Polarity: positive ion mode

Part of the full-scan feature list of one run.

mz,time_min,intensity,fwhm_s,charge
142.995,13.67,1.6e1,5,-
571.485,13.67,1.3e1,5,-
165.992,13.68,1.9e1,12,-
100.013,13.68,1.8e1,28,-
270.100,13.68,1.2e1,4,-
702.533,13.68,9.1e0,7,-
101.074,13.72,1.9e1,8,-
243.888,13.72,3.8e1,3,1
145.962,13.72,2.7e1,8,-
417.248,13.72,2.1e1,3,-
154.967,13.72,1.5e1,3,-
790.591,13.75,1.3e1,7,-
117.962,13.75,1.3e1,5,-
140.959,13.75,9.8e0,8,-
156.993,13.76,1.8e1,2,-
658.515,13.78,1.0e1,5,-
141.960,13.78,2.1e1,3,-
158.969,13.79,2.4e1,5,-
140.963,13.79,1.3e1,5,-
524.384,13.80,2.6e1,5,-
284.920,13.80,2.3e1,3,-
245.886,13.80,2.1e1,4,-
100.961,13.80,1.0e1,5,-
117.957,13.80,9.1e0,3,-
138.980,13.81,1.3e1,4,-
115.966,13.82,2.7e1,12,-
110.018,13.82,2.4e1,5,-
128.953,13.82,1.0e1,5,-
142.995,13.83,2.4e1,24,-
263.241,13.83,1.1e1,5,-
182.969,13.84,3.1e1,8,-
424.378,13.84,1.2e1,4,-
286.906,13.85,1.1e1,5,-
154.974,13.85,1.1e1,4,-
526.441,13.86,1.5e1,2,-
385.302,13.87,1.3e1,4,-
114.019,13.87,1.2e1,5,-
178.997,13.87,1.1e1,3,-
408.375,13.88,1.3e1,5,-
113.967,13.89,2.3e1,25,-
145.958,13.89,2.2e1,12,-
702.558,13.89,1.5e1,10,-
137.966,13.89,1.1e1,4,-
703.547,13.89,1.0e1,8,-
186.985,13.91,2.8e1,4,-
158.965,13.91,2.0e1,9,-
817.549,13.91,9.1e0,4,-
243.893,13.92,4.7e1,18,-
141.000,13.92,3.8e1,26,-
746.572,13.92,1.3e1,8,-
223.995,13.93,2.7e1,41,-
142.998,13.93,2.0e1,5,-
165.994,13.94,2.0e1,11,-
337.284,13.94,1.4e1,7,-
156.996,13.94,1.3e1,5,-
117.963,13.94,1.4e1,5,-
663.471,13.95,1.1e1,5,-
141.964,13.97,2.5e1,4,-
113.020,13.98,3.0e1,4,-
599.417,13.99,2.0e1,4,-
571.475,14.00,1.5e1,4,-
417.246,14.01,2.0e1,16,-
839.555,14.01,1.4e1,7,-
614.479,14.01,1.1e1,5,-
284.918,14.02,2.3e1,15,-
101.509,14.04,1.2e1,7,-
125.967,14.04,1.1e1,5,-
246.883,14.05,1.0e1,7,-
526.436,14.06,1.5e1,5,-
795.547,14.06,1.5e1,6,-
751.518,14.06,1.1e1,9,-
141.989,14.07,3.6e1,7,-
223.995,14.07,2.5e1,4,-
337.283,14.07,1.7e1,4,-
443.337,14.08,1.2e1,4,-
263.241,14.09,1.9e1,3,-
245.889,14.10,2.0e1,5,-
452.414,14.10,1.2e1,5,-
137.969,14.11,1.0e1,3,-
182.971,14.11,3.5e1,6,-
182.193,14.11,1.0e1,6,-
156.995,14.12,1.4e1,5,-
875.450,14.12,9.1e0,6,-
352.326,14.13,2.0e1,5,-
117.964,14.13,1.5e1,10,-
438.395,14.13,1.4e1,7,-
482.406,14.13,1.4e1,6,-
702.536,14.13,1.2e1,7,-
746.573,14.14,1.6e1,5,-
408.361,14.15,1.2e1,4,-
661.240,14.16,1.4e1,3,-
399.309,14.16,1.2e1,4,-
223.994,14.16,2.7e1,8,-
658.514,14.17,1.4e1,4,-
101.510,14.18,1.2e1,7,-
101.013,14.18,1.2e1,2,-
100.960,14.18,1.1e1,11,-
552.556,14.19,1.0e1,6,-
443.338,14.20,1.2e1,3,-
145.961,14.21,2.0e1,4,-
101.010,14.21,1.1e1,3,-
241.891,14.22,2.3e1,3,-
385.700,14.22,1.3e1,8,-
728.500,14.23,3.7e1,5,-
385.193,14.23,2.6e1,7,-
183.967,14.24,1.2e1,5,-
526.436,14.24,1.0e1,3,-
269.081,14.24,1.0e1,3,-
186.983,14.25,3.2e1,26,-
256.925,14.25,1.2e1,6,-
182.968,14.26,2.8e1,6,-
144.989,14.26,2.1e1,3,-
817.501,14.26,1.6e1,4,-
145.958,14.27,2.9e1,4,-
433.249,14.27,1.8e1,4,-
101.507,14.27,1.8e1,4,-
729.501,14.27,1.3e1,4,-
154.974,14.27,1.2e1,12,-
570.473,14.27,1.0e1,3,-
394.352,14.27,9.1e0,3,-
385.199,14.28,3.3e1,6,-
384.699,14.28,2.1e1,7,-
243.893,14.30,4.6e1,7,-
141.989,14.30,3.1e1,3,-
337.284,14.30,1.7e1,6,-
352.324,14.30,1.4e1,4,-
596.604,14.30,9.1e0,3,-
600.429,14.31,3.0e1,3,-
263.240,14.31,2.9e1,3,-
284.915,14.31,2.4e1,5,-
355.283,14.31,2.0e1,4,-
243.890,14.32,5.2e1,7,-
241.891,14.32,1.9e1,4,-
570.456,14.32,1.2e1,6,-
526.427,14.33,1.8e1,6,-
452.415,14.33,1.3e1,3,-
578.569,14.34,1.2e1,9,-
113.967,14.35,1.4e1,9,-
182.196,14.35,1.0e1,6,-
137.968,14.35,9.7e0,4,-
138.983,14.36,1.5e1,3,-
165.993,14.38,1.7e1,5,-
524.521,14.38,1.0e1,3,-
245.885,14.39,2.3e1,5,-
145.957,14.39,2.0e1,6,-
594.606,14.39,1.4e1,3,-
114.019,14.39,1.3e1,6,-
408.377,14.39,1.1e1,7,-
817.531,14.40,1.1e1,4,-
380.340,14.40,1.0e1,4,-
142.993,14.41,2.6e1,13,-
156.990,14.41,1.4e1,5,-
113.019,14.42,3.1e1,6,-
290.614,14.42,1.4e1,6,-
422.388,14.42,1.4e1,2,-
564.556,14.42,1.0e1,3,-
113.016,14.43,4.3e1,17,-
141.001,14.43,4.1e1,10,-
115.970,14.43,3.2e1,11,-
606.612,14.43,1.1e1,5,-
141.988,14.45,2.9e1,3,-
158.965,14.45,1.3e1,6,-
113.968,14.46,1.5e1,5,-
100.015,14.47,2.0e1,4,-
241.892,14.47,1.8e1,3,-
165.990,14.47,1.7e1,4,-
636.646,14.47,1.0e1,4,-
518.489,14.47,1.0e1,7,-
686.136,14.47,9.3e0,8,-
367.192,14.48,1.6e1,6,-
271.601,14.48,1.3e1,5,-
579.197,14.49,1.5e1,7,-
817.511,14.49,1.4e1,6,-
468.448,14.49,1.4e1,3,-
987.537,14.49,1.0e1,3,-
101.509,14.50,1.4e1,7,-
272.104,14.50,9.1e0,4,-
223.992,14.51,2.6e1,10,-
291.116,14.51,1.4e1,4,-
622.624,14.51,1.2e1,2,-
269.099,14.52,1.6e1,4,-
621.619,14.52,9.1e0,3,-
1022.473,14.53,1.5e1,3,-
506.265,14.54,3.9e1,17,-
1023.459,14.54,1.4e1,5,-
182.195,14.54,1.2e1,8,-
568.591,14.54,1.2e1,8,-
291.613,14.54,1.9e1,3,-
520.497,14.54,1.3e1,4,-
494.478,14.54,1.1e1,13,-
269.105,14.55,1.7e1,4,-
492.455,14.55,1.5e1,8,-
596.618,14.55,1.3e1,3,-
521.231,14.55,1.2e1,8,-
685.129,14.56,2.5e1,10,-
511.230,14.56,2.3e1,14,2
245.886,14.56,1.6e1,6,-
947.533,14.56,1.3e1,6,1
608.620,14.57,1.6e1,5,-
506.474,14.57,1.2e1,3,-
588.549,14.57,9.8e0,6,-
290.612,14.58,4.8e1,15,-
646.628,14.58,1.3e1,4,-
113.964,14.58,1.2e1,8,-
304.976,14.58,1.1e1,4,-
467.271,14.59,3.5e1,7,-
502.229,14.59,2.5e1,8,-
482.466,14.59,1.9e1,5,-
284.913,14.59,1.7e1,5,-
464.433,14.59,1.4e1,3,-
286.914,14.59,1.1e1,3,-
469.123,14.59,1.0e1,4,-
537.199,14.60,3.2e1,10,-
302.988,14.60,2.7e1,7,-
636.648,14.60,1.6e1,6,-
312.272,14.60,4.0e1,3,-
578.204,14.60,2.3e1,12,-
291.611,14.60,2.2e1,2,-
100.015,14.60,1.4e1,7,-
592.594,14.60,1.3e1,4,-
550.540,14.60,1.2e1,4,-
639.129,14.61,3.4e1,17,-
622.646,14.61,1.3e1,4,-
466.442,14.61,1.3e1,3,-
100.012,14.61,1.3e1,7,-
158.962,14.61,1.2e1,6,-
534.509,14.61,1.2e1,9,-
518.493,14.61,1.0e1,3,-
449.262,14.62,2.8e1,16,-
117.962,14.62,1.3e1,10,-
438.405,14.62,9.1e0,7,-
140.999,14.63,3.9e1,16,-
182.966,14.63,3.5e1,14,-
467.280,14.63,3.2e1,8,-
778.538,14.63,1.9e1,14,-
571.477,14.63,1.8e1,5,-
338.349,14.63,1.5e1,8,-
686.147,14.63,1.3e1,4,-
516.472,14.63,1.3e1,6,-
531.386,14.63,1.0e1,3,-
536.196,14.64,2.8e1,6,-
508.498,14.64,1.7e1,11,-
269.099,14.64,1.4e1,7,-
538.196,14.64,1.4e1,11,-
480.456,14.64,1.3e1,6,-
536.511,14.64,1.3e1,4,-
526.535,14.64,1.0e1,5,-
182.192,14.64,9.1e0,3,-
453.784,14.65,1.1e1,4,-
560.518,14.65,9.1e0,5,-
512.232,14.66,1.8e1,4,-
620.619,14.66,1.4e1,4,-
506.473,14.66,1.4e1,8,-
521.228,14.66,1.0e1,3,-
102.131,14.66,9.1e0,15,-
638.311,14.67,4.2e1,4,1
186.983,14.67,3.2e1,7,-
536.532,14.67,1.4e1,5,-
634.641,14.67,1.0e1,6,-
636.302,14.67,1.0e1,4,-
967.578,14.67,1.0e1,4,-
622.645,14.68,1.3e1,4,-
154.971,14.68,1.2e1,6,-
520.483,14.69,1.7e1,7,-
638.672,14.69,1.4e1,6,-
510.514,14.69,1.3e1,4,-
529.404,14.70,1.9e1,4,-
286.909,14.70,1.2e1,5,-
539.542,14.70,1.0e1,4,-
165.995,14.71,2.2e1,4,-
496.478,14.71,1.9e1,8,-
494.477,14.71,1.7e1,7,-
158.968,14.71,1.4e1,6,-
554.572,14.71,1.8e1,3,-
779.561,14.71,1.2e1,4,-
141.002,14.72,3.5e1,5,-
480.458,14.72,1.8e1,4,-
138.982,14.72,1.2e1,3,-
538.193,14.72,1.2e1,4,-
182.190,14.72,9.1e0,3,-
524.517,14.73,1.6e1,8,-
101.509,14.73,1.3e1,4,-
646.624,14.73,1.2e1,8,-
543.198,14.74,1.7e1,5,-
610.628,14.74,1.3e1,8,-
114.014,14.74,9.3e0,8,-
636.657,14.75,1.5e1,5,-
604.593,14.75,1.3e1,7,-
538.533,14.75,1.1e1,4,-
576.551,14.75,1.1e1,3,-
141.986,14.76,4.6e1,10,-
507.268,14.76,2.5e1,6,-
521.490,14.76,1.4e1,5,-
548.519,14.76,1.3e1,6,-
115.967,14.76,2.7e1,19,-
449.277,14.76,2.3e1,6,-
606.590,14.76,1.8e1,5,-
634.618,14.76,1.7e1,6,-
338.349,14.77,1.1e1,6,-
452.417,14.77,1.0e1,5,-
110.022,14.78,2.3e1,5,-
566.565,14.78,1.7e1,8,-
648.654,14.78,1.2e1,3,-
182.970,14.79,4.5e1,6,-
506.265,14.79,1.9e1,4,-
618.606,14.79,1.6e1,7,-
101.012,14.79,1.1e1,12,-
590.577,14.80,1.6e1,8,-
483.275,14.80,1.6e1,3,-
592.569,14.81,2.2e1,5,-
522.505,14.81,2.0e1,6,-
602.566,14.81,1.6e1,6,-
588.552,14.81,1.5e1,6,-
578.575,14.82,2.2e1,5,-
620.613,14.82,1.7e1,7,-
546.505,14.82,1.7e1,8,-
453.784,14.82,1.6e1,4,-
632.628,14.82,1.6e1,3,-
715.217,14.82,1.1e1,5,-
608.607,14.82,1.8e1,5,-
688.667,14.82,1.0e1,4,-
685.133,14.82,9.1e0,7,-
606.604,14.83,1.5e1,4,-
484.497,14.83,1.4e1,6,-
530.481,14.83,1.1e1,3,-
582.605,14.83,1.0e1,5,-
550.537,14.84,2.1e1,12,-
115.967,14.84,2.1e1,6,-
542.215,14.84,1.7e1,4,-
540.192,14.84,1.5e1,6,-
644.606,14.84,1.4e1,5,-
470.464,14.84,1.2e1,4,-
605.596,14.84,1.0e1,3,-
141.000,14.85,4.9e1,7,-
632.600,14.85,1.6e1,4,-
565.556,14.85,1.1e1,4,-
145.959,14.86,3.2e1,13,-
485.286,14.86,2.2e1,7,-
449.269,14.86,2.2e1,5,-
562.550,14.86,1.8e1,5,-
182.198,14.86,1.2e1,6,-
357.269,14.86,1.1e1,4,-
541.201,14.87,4.4e1,4,-
510.502,14.87,2.5e1,3,-
571.484,14.87,1.9e1,6,-
646.640,14.87,1.2e1,6,-
581.586,14.87,1.0e1,7,-
282.284,14.87,4.7e1,2,-
467.278,14.87,3.1e1,5,-
271.104,14.87,1.2e1,5,-
314.288,14.88,3.4e1,10,-
245.885,14.88,3.1e1,17,-
496.489,14.88,2.1e1,10,-
506.478,14.88,1.7e1,4,-
636.655,14.88,1.5e1,10,-
453.793,14.88,1.5e1,3,-
470.470,14.88,1.3e1,5,-
146.987,14.88,1.2e1,7,-
582.245,14.88,1.0e1,6,-
580.582,14.89,3.0e1,11,-
546.515,14.89,1.7e1,10,-
676.664,14.89,9.1e0,4,-
140.998,14.90,5.0e1,3,-
594.607,14.90,1.7e1,3,-
646.627,14.90,1.6e1,7,-
101.964,14.90,1.0e1,7,-
142.996,14.91,3.3e1,18,-
302.984,14.91,3.1e1,7,-
144.986,14.91,3.0e1,4,-
286.911,14.91,2.1e1,13,-
554.569,14.91,1.7e1,4,-
520.486,14.91,1.5e1,6,-
137.966,14.91,1.3e1,10,-
182.189,14.91,1.1e1,5,-
167.993,14.91,1.1e1,5,-
554.559,14.92,2.2e1,7,-
117.965,14.92,1.6e1,2,-
623.642,14.92,1.3e1,11,-
484.503,14.92,1.2e1,4,-
443.338,14.92,1.1e1,4,-
617.586,14.92,1.0e1,4,-
566.567,14.93,2.7e1,4,-
522.507,14.93,2.2e1,6,-
505.265,14.93,2.2e1,5,-
537.515,14.93,1.3e1,4,-
666.689,14.93,1.0e1,3,-
686.663,14.93,9.1e0,4,-
485.295,14.93,2.7e1,16,-
506.468,14.93,1.7e1,4,-
596.624,14.93,1.7e1,5,-
114.015,14.93,1.6e1,3,-
577.557,14.93,1.2e1,6,-
102.132,14.93,1.1e1,4,-
541.209,14.94,4.4e1,4,-
467.286,14.94,4.2e1,9,-
478.448,14.94,1.2e1,5,-
338.350,14.94,1.2e1,5,-
687.149,14.94,1.2e1,4,-
493.460,14.94,1.2e1,4,-
543.201,14.95,1.8e1,6,-
